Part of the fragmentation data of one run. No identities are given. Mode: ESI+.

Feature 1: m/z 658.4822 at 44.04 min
strong (>30%): 233.1744 227.2003
medium (5-30%): 463.2126 437.1064 413.2678 367.2675 362.1385 351.0887 342.9890 324.1017 323.0923 317.0090 312.3248 309.2264 307.2625 307.0989 304.0968 299.0611 291.2159 288.0793 271.9436 264.0652 251.1842 235.9760 234.1778 228.2032 211.9759 193.9660

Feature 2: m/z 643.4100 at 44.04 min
strong (>30%): 312.3257 233.1746 211.9767 193.9659 175.1329 157.1223 149.0234
medium (5-30%): 641.4575 521.3070 413.2638 362.1400 338.1317 334.3083 324.1009 323.0937 313.3284 306.0909 304.0961 288.0795 285.9914 269.9974 255.2318 242.0025 227.2008 226.0074 193.9938 165.9710 133.0861

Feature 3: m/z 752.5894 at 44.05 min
strong (>30%): 227.2004
medium (5-30%): 228.2038 59.0500
weak (<5%): 117.0913 87.0446 57.0344

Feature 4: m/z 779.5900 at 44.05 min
strong (>30%): 227.2004 167.0338
medium (5-30%): 259.1899 241.1799 228.2040
weak (<5%): 255.2314 199.1687 175.1331 168.0371

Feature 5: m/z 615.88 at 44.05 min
strong (>30%): 437.1029 351.0894 346.9863 344.9902 342.9893 337.0204 326.9794 324.9763 321.0070 319.0108 317.0102 307.1000 291.0883 263.0569 249.0418 235.0259 175.1330 149.0232
medium (5-30%): 457.1168 320.0131 289.0875 267.0518 257.0103 238.9627 233.1746 227.2006 196.9744 157.1224

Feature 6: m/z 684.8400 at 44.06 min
strong (>30%): 313.3289 312.3257
medium (5-30%): 359.0278 233.1746 175.1328 149.0233
weak (<5%): 413.2659 372.8938 314.3320 285.0092 157.1223

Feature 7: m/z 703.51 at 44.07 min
strong (>30%): 312.3257
medium (5-30%): 313.3288 149.0233
weak (<5%): 314.3320

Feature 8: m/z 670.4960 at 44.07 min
strong (>30%): 312.3257 227.2005 175.1329 149.0233
medium (5-30%): 361.0265 360.0285 359.0282 355.0694 313.3289 299.0614 285.0093 233.1746 157.1223
weak (<5%): 437.1042 413.2655 362.1397 356.0699 351.0884 342.9896 307.2624 291.2167 225.0429 176.1364 167.0554 167.0340 159.1379

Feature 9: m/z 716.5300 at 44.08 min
strong (>30%): 227.2004 175.1329 149.0233
medium (5-30%): 341.3039 312.3258 233.1747 167.0339 157.1223 150.0267
weak (<5%): 679.4578 343.1931 342.1964 313.3298 307.2630 228.2043 176.1363

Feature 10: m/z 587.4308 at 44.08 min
strong (>30%): 413.2664 357.2088 312.3252 233.1745 227.2004 175.1329 157.1223 149.0234
medium (5-30%): 375.2193 367.1353 362.1404 353.1270 331.1199 330.1230 323.0208 304.0961 264.0644 228.2037 218.9950 217.9980 202.9846 195.0836 176.1363 174.0718 173.0724 159.1381 133.0862 129.0548

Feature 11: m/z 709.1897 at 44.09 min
strong (>30%): 413.2661 233.1746 227.2005 175.1330 157.1224 149.0234
medium (5-30%): 414.2703 367.2679 312.3259 309.2269 307.2643 301.1409 291.2166 255.2313 251.1840 234.1778 228.2040 199.1691 176.1362 173.1173 171.1382 167.0339 159.1380 150.0267
weak (<5%): 362.1387 320.2565 264.0650 158.1257

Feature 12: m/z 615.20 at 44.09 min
strong (>30%): 437.1054 351.0890 344.9899 342.9899 341.9912 326.9794 324.9789 321.0060 319.0108 317.0105 307.0993 289.0880 263.0572 149.0234
medium (5-30%): 457.1137 346.9851 343.9927 337.0201 320.0127 316.0132 301.0001 291.0888 257.0093 249.0421 238.9636 235.0262 196.9743 175.1330

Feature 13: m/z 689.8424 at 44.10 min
strong (>30%): 233.1746 175.1329 157.1224 149.0233
medium (5-30%): 467.2390 413.2662 394.3008 393.2974 312.3256 307.2623 301.1412 291.2166 176.1363 167.0339 159.1379 150.0267
weak (<5%): 679.4606 563.3762 505.3348 367.2698 362.1396 359.0269 357.2087 299.0604 251.1848 234.1779 227.2007 173.1171

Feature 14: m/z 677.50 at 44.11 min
strong (>30%): 312.3263 233.1745
medium (5-30%): 621.4149 563.3748 505.3309 447.2909 394.2996 393.2990 389.2493 381.2962 367.2677 362.1388 311.2941 309.2257 307.2620 304.0956 291.2128 288.2883 264.0642 251.1843 234.1778 227.2002
weak (<5%): 622.4191 506.3387 420.1758 363.1410 349.2592 259.2408

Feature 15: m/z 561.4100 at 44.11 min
strong (>30%): 413.2660 175.1329 149.0233 117.0913
medium (5-30%): 312.3253 301.1406 233.9810 233.1743 173.0786 171.0991 167.0341 157.1223 150.0266 133.0860
weak (<5%): 342.9896 319.0116 307.0987 264.0650 251.9910 211.9770 189.0157 176.1361 172.0969 171.1494 118.0948

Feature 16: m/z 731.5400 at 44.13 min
strong (>30%): 312.3257
medium (5-30%): 472.2332 313.3288 307.2622 233.1745
weak (<5%): 477.2055 413.2666 291.2171 227.2003

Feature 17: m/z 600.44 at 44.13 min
strong (>30%): 312.3257 233.1745 175.1329
medium (5-30%): 598.4332 563.3772 520.3899 505.3338 447.2922 414.2686 413.2652 389.2477 367.2696 362.1372 358.2094 357.2073 344.9909 330.1220 329.0493 321.0066 319.0112 313.3301 271.9424 264.0648 255.2319 234.1785 229.0081 227.2003 176.1369

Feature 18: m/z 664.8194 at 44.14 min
strong (>30%): 359.0281 233.1745 227.2004 175.1329 157.1224 149.0234
medium (5-30%): 495.2660 393.2960 383.8853 367.2709 362.1395 342.9966 312.3258 299.0606 291.2163 285.0091 255.2317 254.8881 239.0943 234.1776 225.0431 199.1692 176.1362 171.1378 167.0555 159.1380
weak (<5%): 355.0700 264.0650

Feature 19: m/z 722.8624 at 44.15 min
strong (>30%): 413.2660
medium (5-30%): 414.2693 312.3255 301.1407 233.1747 227.2005 199.1692 175.1329 171.1381 157.1223
weak (<5%): 393.2975 313.3291 255.2315 189.0161 171.0053 167.0341

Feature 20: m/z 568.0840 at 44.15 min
strong (>30%): 227.2004 211.9764 175.1330 149.0233
medium (5-30%): 522.4477 482.8128 481.8160 463.3704 443.8385 426.8286 425.8268 422.8006 407.8154 362.1377 324.1011 323.0939 312.3260 306.0910 295.9970 266.9587 265.9624 233.1747 228.2039 193.9663 167.0340 163.1330 157.1223 133.0861

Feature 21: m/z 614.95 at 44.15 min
strong (>30%): 457.1146 437.1050 351.0884 346.9859 344.9898 342.9896 341.9920 324.9797 321.0068 319.0107 317.0109 307.0995 289.0887 263.0575 175.1330 149.0233
medium (5-30%): 612.5081 337.0207 326.9802 320.0124 316.0143 301.0005 291.0885 267.0532 249.0425 238.9638 227.1998 196.9741

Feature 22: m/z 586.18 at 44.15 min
strong (>30%): 227.2003 175.1329 149.0233
medium (5-30%): 584.4802 413.2675 390.1652 389.1601 362.1384 357.2097 331.1200 313.3289 312.3253 304.0969 264.0650 233.1742 228.2036 195.0838 159.1381 157.1222 133.0863
weak (<5%): 439.3919 363.1432 330.1219 305.1034 202.0925 199.1687 176.1363 173.1173

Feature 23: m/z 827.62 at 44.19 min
strong (>30%): 228.2039 227.2003 175.1330
medium (5-30%): 357.2079 307.2621 283.2629 279.1584 233.1748 229.2060
weak (<5%): 610.6444 597.3785 485.2528 447.3451 419.3180 311.2924 299.0610 293.1726 266.9573 255.2320 199.1696 184.0734 171.1375

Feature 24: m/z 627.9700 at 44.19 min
strong (>30%): 227.2004 175.1329 149.0233
medium (5-30%): 439.3918 413.2653 362.1396 359.0282 356.0706 355.0697 314.3325 313.3291 312.3256 307.0996 299.0606 285.0096 264.0656 233.1745 228.2037 223.0633 211.9758 176.1362 167.0339 159.1382 157.1223 150.0268 133.0859
weak (<5%): 291.2159 193.9650

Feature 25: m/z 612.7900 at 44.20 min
strong (>30%): 457.1147 437.1036 351.0893 344.9906 342.9903 341.9936 326.9803 324.9792 319.0109 317.0108 307.0988 289.0883 263.0577 227.2007 149.0234
medium (5-30%): 419.2237 355.0696 350.0924 337.0216 323.9815 316.0134 306.1007 299.0616 291.0891 257.0096 249.0414 238.9633 175.1326

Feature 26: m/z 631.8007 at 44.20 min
strong (>30%): 233.1745 175.1330 157.1224 149.0233
medium (5-30%): 413.2646 362.1401 324.1014 323.0934 312.3257 291.2163 264.0650 251.1843 234.1778 228.2040 227.2005 211.9765 193.9655 177.0550 176.1363 173.1174 167.0337 159.1378 150.0266 133.0862
weak (<5%): 367.2675 357.0197 309.2268 299.0612

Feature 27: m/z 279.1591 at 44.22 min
strong (>30%): 149.0234
medium (5-30%): 179.0002 160.9895 150.0267 136.9533 118.9429 57.0708
weak (<5%): 71.0863

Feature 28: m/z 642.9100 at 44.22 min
strong (>30%): 324.1011 312.3260 211.9768 193.9663 175.1331 149.0235
medium (5-30%): 521.3041 520.3018 382.1227 338.1329 323.0939 313.3293 307.0974 306.0906 305.0803 288.0806 288.0087 285.9920 269.9965 255.2318 246.0339 242.0025 233.1750 227.2006 226.0083 212.9805 165.9715 157.1225

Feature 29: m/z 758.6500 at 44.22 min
strong (>30%): 359.0281 329.1771 299.0617 259.1904 241.1797 233.1745 227.2005 175.1331 157.1224
medium (5-30%): 562.3109 413.2672 360.0274 355.0692 347.1875 344.9754 312.3262 310.1588 308.1417 307.2633 300.0629 285.0096 229.2069 228.2035 225.0431 223.0634 184.0734 167.0557 167.0342

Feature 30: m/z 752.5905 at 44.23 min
strong (>30%): 227.2005 59.0500
medium (5-30%): 255.2317 228.2039 199.1693
weak (<5%): 117.0914 115.0757 87.0447 57.0344

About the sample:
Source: Theonella swinhoei
Mass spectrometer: Q Exactive
This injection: strain: yellow chemotype; material: whole sponge
Data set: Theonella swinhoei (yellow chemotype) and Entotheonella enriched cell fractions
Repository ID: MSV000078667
